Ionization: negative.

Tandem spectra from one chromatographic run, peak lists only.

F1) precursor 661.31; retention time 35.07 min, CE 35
591.90 4
592.86 3
599.36 100
600.35 31
601.29 10
615.15 16

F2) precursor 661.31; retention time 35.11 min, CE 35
591.85 5
599.29 100
600.29 37
601.32 11
613.70 3
615.26 10

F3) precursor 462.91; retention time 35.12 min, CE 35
218.99 6
220.78 6
394.95 4
403.86 12
404.83 100
405.87 15
415.98 5
417.02 3

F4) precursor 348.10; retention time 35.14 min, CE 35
206.99 100
208.11 4
278.81 7
290.88 42
304.00 92
305.01 7

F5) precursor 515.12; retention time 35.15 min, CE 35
172.99 4
203.02 15
255.10 4
299.04 14
300.12 4
316.90 7
334.98 5
353.01 100
354.05 20
456.93 4
469.95 7

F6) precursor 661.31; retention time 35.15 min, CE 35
592.03 6
592.81 4
599.33 100
600.36 34
601.34 13
613.65 3
615.13 7

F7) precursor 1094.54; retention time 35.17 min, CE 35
1046.27 13
1047.87 41
1048.48 100

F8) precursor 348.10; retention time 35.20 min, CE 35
206.96 92
208.06 4
278.85 7
290.81 38
303.96 100
305.06 7

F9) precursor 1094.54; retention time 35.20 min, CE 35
1046.25 8
1048.25 100

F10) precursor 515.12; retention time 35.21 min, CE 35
173.10 3
203.05 13
254.99 3
298.99 11
316.98 6
335.11 6
353.00 100
354.06 13
446.12 5
447.02 5
448.03 4
456.71 7
467.74 3
468.84 3
469.99 11

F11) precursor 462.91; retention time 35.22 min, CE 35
160.95 3
162.95 4
218.96 6
220.87 6
286.95 4
394.89 6
403.07 3
404.19 25
404.86 100
405.80 18

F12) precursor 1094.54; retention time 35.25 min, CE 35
1046.23 7
1048.23 100
